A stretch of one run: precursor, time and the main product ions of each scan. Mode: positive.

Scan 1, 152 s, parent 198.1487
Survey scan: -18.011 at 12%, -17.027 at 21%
# | ProductMz | Height
1 | 93.065 | 100.0
2 | 97.990 | 100.0

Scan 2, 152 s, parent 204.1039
# | ProductMz | Height
1 | 44.049 | 50.0
2 | 55.050 | 25.0
3 | 58.991 | 25.0
4 | 74.008 | 50.0
5 | 81.068 | 50.0
6 | 86.990 | 75.0
7 | 91.048 | 25.0
8 | 103.951 | 25.0
9 | 130.060 | 25.0
10 | 131.059 | 25.0
11 | 131.069 | 75.0
12 | 133.049 | 100.0
13 | 158.073 | 25.0
14 | 176.085 | 25.0

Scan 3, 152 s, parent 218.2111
# | ProductMz | Height
1 | 44.047 | 4.3
2 | 74.026 | 4.3
3 | 99.047 | 13.2
4 | 117.057 | 4.3
5 | 118.064 | 10.7
6 | 118.074 | 4.3
7 | 128.046 | 4.3
8 | 130.068 | 4.3
9 | 145.073 | 100.0
10 | 147.051 | 18.7
11 | 156.053 | 4.3
12 | 156.172 | 10.7
13 | 156.185 | 4.3
14 | 173.070 | 4.3

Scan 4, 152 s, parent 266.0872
# | ProductMz | Height
1 | 122.076 | 33.3
2 | 123.080 | 33.3
3 | 136.062 | 100.0
4 | 172.069 | 33.3

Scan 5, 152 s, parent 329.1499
# | ProductMz | Height
1 | 80.968 | 20.0
2 | 91.055 | 20.0
3 | 98.984 | 100.0
4 | 133.092 | 20.0
5 | 211.020 | 20.0
6 | 211.043 | 20.0
7 | 226.126 | 20.0
8 | 240.058 | 20.0
9 | 268.061 | 20.0
10 | 268.252 | 20.0
11 | 269.051 | 20.0
12 | 284.112 | 20.0
13 | 329.149 | 20.0

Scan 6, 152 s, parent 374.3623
# | ProductMz | Height
1 | 114.036 | 100.0
2 | 157.066 | 100.0
3 | 176.066 | 100.0
4 | 242.098 | 100.0
5 | 259.084 | 100.0

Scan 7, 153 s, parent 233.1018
# | ProductMz | Height
1 | 84.057 | 20.0
2 | 94.060 | 20.0
3 | 116.039 | 20.0
4 | 133.089 | 20.0
5 | 134.090 | 40.0
6 | 134.094 | 20.0
7 | 145.068 | 20.0
8 | 147.055 | 20.0
9 | 150.056 | 40.0
10 | 159.105 | 20.0
11 | 161.076 | 100.0
12 | 161.094 | 40.0
13 | 162.078 | 60.0
14 | 162.084 | 100.0

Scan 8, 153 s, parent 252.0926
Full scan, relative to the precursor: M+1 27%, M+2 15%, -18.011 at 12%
# | ProductMz | Height
1 | 101.053 | 9.9
2 | 132.060 | 9.9
3 | 136.062 | 9.9
4 | 159.096 | 9.9
5 | 165.046 | 39.5
6 | 174.106 | 9.9
7 | 207.093 | 19.8
8 | 233.183 | 19.8
9 | 237.065 | 100.0
10 | 237.083 | 49.2
11 | 252.089 | 9.9

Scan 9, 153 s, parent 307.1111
# | ProductMz | Height
1 | 91.055 | 50.0
2 | 189.057 | 100.0
3 | 189.072 | 100.0

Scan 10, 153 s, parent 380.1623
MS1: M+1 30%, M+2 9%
# | ProductMz | Height
1 | 46.062 | 33.3
2 | 89.059 | 66.7
3 | 160.040 | 100.0
4 | 176.066 | 66.7

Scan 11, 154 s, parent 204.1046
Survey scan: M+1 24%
# | ProductMz | Height
1 | 44.979 | 25.0
2 | 55.056 | 50.0
3 | 58.993 | 100.0
4 | 69.071 | 25.0
5 | 79.051 | 25.0
6 | 81.068 | 50.0
7 | 84.085 | 25.0
8 | 100.104 | 25.0
9 | 103.958 | 25.0
10 | 107.082 | 25.0
11 | 131.067 | 50.0
12 | 132.037 | 25.0
13 | 133.042 | 50.0
14 | 159.060 | 25.0

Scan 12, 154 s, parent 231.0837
# | ProductMz | Height
1 | 55.053 | 100.0
2 | 124.081 | 100.0
3 | 132.037 | 100.0
4 | 149.072 | 100.0
5 | 171.049 | 100.0
6 | 171.070 | 100.0

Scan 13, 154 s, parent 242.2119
# | ProductMz | Height
1 | 57.071 | 50.0
2 | 58.061 | 50.0
3 | 71.083 | 100.0
4 | 86.089 | 50.0
5 | 121.101 | 50.0
6 | 182.159 | 50.0

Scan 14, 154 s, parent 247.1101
# | ProductMz | Height
1 | 84.039 | 33.3
2 | 116.016 | 33.3
3 | 136.054 | 100.0

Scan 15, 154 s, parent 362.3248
# | ProductMz | Height
1 | 116.052 | 100.0
2 | 256.262 | 100.0

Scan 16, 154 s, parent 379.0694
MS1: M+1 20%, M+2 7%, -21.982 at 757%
# | ProductMz | Height
1 | 62.978 | 20.0
2 | 102.064 | 20.0
3 | 116.051 | 20.0
4 | 148.019 | 20.0
5 | 203.988 | 40.0
6 | 204.010 | 100.0
7 | 211.022 | 20.0
8 | 215.085 | 20.0
9 | 233.054 | 20.0
10 | 238.020 | 100.0
11 | 238.031 | 20.0
12 | 263.995 | 20.0
13 | 319.092 | 20.0

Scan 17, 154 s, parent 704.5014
# | ProductMz | Height
1 | 184.070 | 100.0
2 | 185.071 | 10.3
3 | 563.435 | 2.6
4 | 563.465 | 5.2
5 | 563.482 | 2.6
6 | 563.502 | 5.2
7 | 563.548 | 5.2
8 | 645.371 | 2.6
9 | 686.558 | 5.2
10 | 704.494 | 35.8

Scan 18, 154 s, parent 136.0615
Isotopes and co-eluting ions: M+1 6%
# | ProductMz | Height
1 | 65.013 | 7.1
2 | 67.027 | 9.2
3 | 77.012 | 3.0
4 | 82.039 | 3.7
5 | 92.023 | 32.7
6 | 94.038 | 8.7
7 | 109.052 | 3.8
8 | 119.035 | 100.0
9 | 136.059 | 51.1

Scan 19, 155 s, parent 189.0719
# | ProductMz | Height
1 | 66.030 | 50.0
2 | 107.057 | 100.0
3 | 114.039 | 25.0
4 | 117.050 | 25.0
5 | 119.037 | 25.0
6 | 144.064 | 25.0
7 | 171.112 | 25.0

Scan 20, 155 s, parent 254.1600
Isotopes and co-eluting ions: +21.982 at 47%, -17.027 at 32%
# | ProductMz | Height
1 | 88.069 | 50.0
2 | 106.081 | 50.0
3 | 118.077 | 50.0
4 | 174.104 | 100.0
5 | 209.087 | 50.0
6 | 239.060 | 100.0
7 | 239.079 | 50.0

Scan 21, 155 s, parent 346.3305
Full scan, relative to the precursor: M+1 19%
# | ProductMz | Height
1 | 88.072 | 11.4
2 | 132.099 | 34.1
3 | 150.111 | 22.7
4 | 239.047 | 11.4
5 | 254.076 | 11.4
6 | 254.112 | 11.4
7 | 346.326 | 100.0

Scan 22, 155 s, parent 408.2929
# | ProductMz | Height
1 | 89.055 | 33.3
2 | 89.064 | 33.3
3 | 126.026 | 33.3
4 | 408.295 | 100.0

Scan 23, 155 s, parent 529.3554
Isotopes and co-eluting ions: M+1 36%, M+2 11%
# | ProductMz | Height
1 | 122.072 | 100.0
2 | 126.041 | 5.2
3 | 408.283 | 34.6
4 | 408.323 | 10.3

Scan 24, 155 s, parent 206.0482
# | ProductMz | Height
1 | 42.034 | 25.0
2 | 58.996 | 50.0
3 | 59.004 | 25.0
4 | 82.994 | 25.0
5 | 86.993 | 100.0
6 | 100.014 | 25.0
7 | 100.026 | 75.0
8 | 115.048 | 25.0
9 | 118.073 | 100.0
10 | 119.017 | 50.0
11 | 130.064 | 75.0
12 | 132.084 | 25.0
13 | 144.078 | 25.0
14 | 160.049 | 50.0

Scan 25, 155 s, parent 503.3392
# | ProductMz | Height
1 | 104.113 | 25.0
2 | 122.068 | 100.0
3 | 382.252 | 25.0
4 | 382.274 | 50.0
5 | 460.265 | 25.0
6 | 496.345 | 25.0

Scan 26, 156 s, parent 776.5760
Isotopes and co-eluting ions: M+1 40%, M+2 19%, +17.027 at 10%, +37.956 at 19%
# | ProductMz | Height
1 | 125.005 | 13.5
2 | 184.074 | 100.0
3 | 522.342 | 13.5
4 | 666.478 | 13.5
5 | 666.514 | 13.5
6 | 725.544 | 40.5
7 | 725.559 | 27.0
8 | 725.582 | 40.5
9 | 758.550 | 13.5

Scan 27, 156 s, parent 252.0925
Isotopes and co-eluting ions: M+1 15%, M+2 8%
# | ProductMz | Height
1 | 59.047 | 6.6
2 | 132.063 | 13.2
3 | 136.051 | 6.6
4 | 145.068 | 6.6
5 | 148.021 | 6.6
6 | 159.094 | 13.2
7 | 165.051 | 19.8
8 | 174.117 | 26.5
9 | 191.058 | 6.6
10 | 191.070 | 6.6
11 | 193.077 | 13.2
12 | 207.099 | 26.5
13 | 207.111 | 13.2
14 | 237.070 | 100.0

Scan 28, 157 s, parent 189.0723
# | ProductMz | Height
1 | 66.033 | 33.3
2 | 72.045 | 33.3
3 | 107.058 | 100.0
4 | 144.086 | 66.7

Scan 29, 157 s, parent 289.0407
# | ProductMz | Height
1 | 87.972 | 100.0
2 | 116.049 | 50.0
3 | 128.143 | 50.0
4 | 186.133 | 50.0

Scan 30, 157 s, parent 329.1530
# | ProductMz | Height
1 | 81.072 | 20.0
2 | 93.073 | 60.0
3 | 96.040 | 20.0
4 | 98.986 | 100.0
5 | 107.087 | 20.0
6 | 211.028 | 40.0
7 | 226.132 | 20.0
8 | 268.257 | 20.0
9 | 329.154 | 40.0

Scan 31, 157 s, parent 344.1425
# | ProductMz | Height
1 | 85.025 | 16.5
2 | 109.102 | 8.3
3 | 174.119 | 8.3
4 | 183.094 | 8.3
5 | 207.097 | 20.7
6 | 225.131 | 8.3
7 | 225.144 | 8.3
8 | 237.074 | 61.2
9 | 251.086 | 8.3
10 | 252.100 | 100.0
11 | 252.151 | 16.5
12 | 266.171 | 21.4
13 | 301.092 | 8.3
14 | 327.069 | 8.3

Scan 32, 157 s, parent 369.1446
# | ProductMz | Height
1 | 162.032 | 33.3
2 | 222.145 | 33.3
3 | 252.084 | 33.3
4 | 266.107 | 33.3
5 | 266.123 | 66.7
6 | 323.154 | 33.3
7 | 369.146 | 100.0

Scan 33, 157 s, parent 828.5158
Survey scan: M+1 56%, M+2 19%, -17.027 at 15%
# | ProductMz | Height
1 | 133.078 | 11.8
2 | 133.087 | 11.8
3 | 177.112 | 11.8
4 | 309.178 | 11.8
5 | 676.433 | 11.8
6 | 676.477 | 35.3
7 | 769.452 | 11.8
8 | 811.473 | 35.3
9 | 811.518 | 47.1
10 | 828.527 | 100.0

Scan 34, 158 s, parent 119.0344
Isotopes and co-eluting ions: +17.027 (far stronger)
# | ProductMz | Height
1 | 43.017 | 50.0
2 | 60.046 | 100.0

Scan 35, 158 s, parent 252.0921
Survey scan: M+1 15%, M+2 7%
# | ProductMz | Height
1 | 43.016 | 5.3
2 | 101.053 | 5.3
3 | 116.058 | 5.3
4 | 132.066 | 5.3
5 | 136.056 | 5.3
6 | 158.076 | 5.3
7 | 159.089 | 16.0
8 | 159.099 | 10.7
9 | 165.045 | 26.7
10 | 174.101 | 5.3
11 | 174.123 | 16.0
12 | 207.099 | 61.3
13 | 237.067 | 100.0

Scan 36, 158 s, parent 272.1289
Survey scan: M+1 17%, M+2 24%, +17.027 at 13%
# | ProductMz | Height
1 | 43.016 | 33.3
2 | 55.016 | 33.3
3 | 58.993 | 33.3
4 | 70.067 | 66.7
5 | 81.067 | 66.7
6 | 93.068 | 100.0
7 | 96.041 | 33.3
8 | 105.066 | 33.3
9 | 109.099 | 33.3
10 | 123.056 | 66.7
11 | 133.095 | 66.7
12 | 140.078 | 100.0
13 | 168.083 | 100.0
14 | 254.251 | 66.7

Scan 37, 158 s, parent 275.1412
# | ProductMz | Height
1 | 55.017 | 33.3
2 | 74.024 | 33.3
3 | 84.043 | 33.3
4 | 87.023 | 33.3
5 | 88.022 | 33.3
6 | 95.081 | 66.7
7 | 97.102 | 33.3
8 | 110.067 | 33.3
9 | 116.051 | 66.7
10 | 126.121 | 33.3
11 | 172.113 | 100.0
12 | 172.124 | 66.7

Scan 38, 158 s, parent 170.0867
# | ProductMz | Height
1 | 56.052 | 4.5
2 | 65.039 | 3.0
3 | 77.040 | 6.0
4 | 79.051 | 6.0
5 | 81.042 | 3.0
6 | 82.052 | 13.9
7 | 83.060 | 60.8
8 | 93.045 | 26.3
9 | 94.067 | 6.0
10 | 106.062 | 6.0
11 | 110.067 | 63.1
12 | 124.081 | 6.0
13 | 134.057 | 100.0
14 | 152.071 | 15.1

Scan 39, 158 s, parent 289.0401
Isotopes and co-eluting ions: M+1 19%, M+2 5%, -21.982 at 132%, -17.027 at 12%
# | ProductMz | Height
1 | 57.067 | 33.3
2 | 69.067 | 33.3
3 | 87.971 | 33.3
4 | 87.980 | 100.0
5 | 113.032 | 33.3

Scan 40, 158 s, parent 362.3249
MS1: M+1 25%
# | ProductMz | Height
1 | 57.070 | 9.8
2 | 88.073 | 9.8
3 | 132.099 | 19.7
4 | 176.124 | 9.8
5 | 194.123 | 9.8
6 | 256.260 | 9.8
7 | 274.274 | 9.8
8 | 318.312 | 19.7
9 | 362.328 | 100.0

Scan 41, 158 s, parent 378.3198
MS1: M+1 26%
# | ProductMz | Height
1 | 132.100 | 100.0
2 | 228.220 | 33.3
3 | 286.267 | 66.7

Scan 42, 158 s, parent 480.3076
# | ProductMz | Height
1 | 104.110 | 75.0
2 | 308.294 | 25.0
3 | 339.291 | 100.0
4 | 480.313 | 50.0

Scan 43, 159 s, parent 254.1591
# | ProductMz | Height
1 | 57.037 | 33.3
2 | 59.046 | 33.3
3 | 59.054 | 33.3
4 | 70.060 | 33.3
5 | 88.079 | 66.7
6 | 106.085 | 33.3
7 | 114.070 | 66.7
8 | 118.085 | 66.7
9 | 159.092 | 33.3
10 | 167.032 | 33.3
11 | 174.116 | 33.3
12 | 193.066 | 33.3
13 | 209.089 | 33.3
14 | 239.062 | 100.0

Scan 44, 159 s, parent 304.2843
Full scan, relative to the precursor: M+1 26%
# | ProductMz | Height
1 | 69.071 | 25.0
2 | 113.031 | 25.0
3 | 143.168 | 25.0
4 | 154.156 | 25.0
5 | 201.146 | 50.0
6 | 201.160 | 50.0
7 | 201.180 | 25.0
8 | 212.236 | 100.0

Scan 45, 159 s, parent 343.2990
# | ProductMz | Height
1 | 58.062 | 13.8
2 | 98.928 | 13.8
3 | 212.245 | 13.8
4 | 240.230 | 100.0
5 | 240.252 | 13.8
6 | 343.296 | 27.5

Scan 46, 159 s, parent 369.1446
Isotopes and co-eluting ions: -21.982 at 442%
# | ProductMz | Height
1 | 183.990 | 9.1
2 | 234.141 | 9.1
3 | 265.108 | 9.1
4 | 266.105 | 9.1
5 | 266.137 | 9.1
6 | 369.146 | 100.0

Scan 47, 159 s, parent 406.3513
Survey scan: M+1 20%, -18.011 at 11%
# | ProductMz | Height
1 | 45.029 | 100.0
2 | 88.976 | 100.0
3 | 89.065 | 100.0

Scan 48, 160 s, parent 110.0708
# | ProductMz | Height
1 | 56.048 | 100.0
2 | 56.055 | 100.0
3 | 82.050 | 100.0
4 | 83.059 | 100.0
5 | 93.043 | 100.0
6 | 110.067 | 100.0

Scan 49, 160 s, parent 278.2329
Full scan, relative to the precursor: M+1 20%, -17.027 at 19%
# | ProductMz | Height
1 | 162.112 | 100.0
2 | 186.175 | 100.0
3 | 186.198 | 100.0

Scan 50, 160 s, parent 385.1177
# | ProductMz | Height
1 | 140.954 | 100.0

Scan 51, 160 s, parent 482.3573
# | ProductMz | Height
1 | 85.026 | 33.3
2 | 86.089 | 33.3
3 | 89.055 | 33.3
4 | 104.107 | 66.7
5 | 133.089 | 33.3
6 | 184.078 | 100.0
7 | 464.332 | 33.3

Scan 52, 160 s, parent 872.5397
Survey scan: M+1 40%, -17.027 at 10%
# | ProductMz | Height
1 | 723.532 | 20.0
2 | 855.471 | 60.0
3 | 855.516 | 100.0
4 | 855.594 | 40.0

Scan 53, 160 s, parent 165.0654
# | ProductMz | Height
1 | 42.039 | 20.0
2 | 65.034 | 20.0
3 | 66.032 | 20.0
4 | 82.998 | 100.0
5 | 92.054 | 40.0
6 | 107.051 | 20.0
7 | 109.077 | 40.0
8 | 120.041 | 40.0
9 | 120.049 | 20.0
10 | 121.035 | 40.0
11 | 148.029 | 20.0
12 | 148.046 | 40.0

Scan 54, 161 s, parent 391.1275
# | ProductMz | Height
1 | 71.080 | 20.0
2 | 119.998 | 20.0
3 | 149.024 | 80.0
4 | 205.992 | 60.0
5 | 212.105 | 20.0
6 | 345.142 | 20.0
7 | 391.130 | 100.0

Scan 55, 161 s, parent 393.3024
# | ProductMz | Height
1 | 149.016 | 33.3
2 | 149.028 | 33.3
3 | 250.029 | 33.3
4 | 290.229 | 33.3
5 | 393.306 | 100.0

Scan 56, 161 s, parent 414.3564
# | ProductMz | Height
1 | 60.080 | 25.0
2 | 85.026 | 75.0
3 | 355.271 | 50.0
4 | 400.341 | 75.0
5 | 414.351 | 100.0

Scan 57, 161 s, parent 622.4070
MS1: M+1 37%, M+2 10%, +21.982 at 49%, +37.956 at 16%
# | ProductMz | Height
1 | 184.074 | 100.0

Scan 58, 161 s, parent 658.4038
# | ProductMz | Height
1 | 133.076 | 20.0
2 | 184.070 | 20.0
3 | 459.268 | 20.0
4 | 459.277 | 20.0
5 | 475.336 | 20.0
6 | 475.373 | 20.0
7 | 599.284 | 20.0
8 | 599.295 | 40.0
9 | 599.343 | 100.0
10 | 640.191 | 20.0
11 | 658.395 | 40.0

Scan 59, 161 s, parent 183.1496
# | ProductMz | Height
1 | 77.040 | 20.0
2 | 80.971 | 20.0
3 | 83.062 | 20.0
4 | 98.983 | 100.0
5 | 105.034 | 20.0
6 | 125.107 | 40.0

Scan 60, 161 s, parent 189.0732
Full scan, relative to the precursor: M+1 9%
# | ProductMz | Height
1 | 42.032 | 33.3
2 | 66.033 | 100.0
3 | 101.077 | 33.3
4 | 105.066 | 33.3
5 | 107.058 | 100.0
6 | 144.062 | 33.3
7 | 145.080 | 33.3
8 | 148.086 | 66.7
9 | 156.060 | 33.3

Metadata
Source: Homo sapiens
Instrument: ABI Sciex 6600 TripleTOF
Sample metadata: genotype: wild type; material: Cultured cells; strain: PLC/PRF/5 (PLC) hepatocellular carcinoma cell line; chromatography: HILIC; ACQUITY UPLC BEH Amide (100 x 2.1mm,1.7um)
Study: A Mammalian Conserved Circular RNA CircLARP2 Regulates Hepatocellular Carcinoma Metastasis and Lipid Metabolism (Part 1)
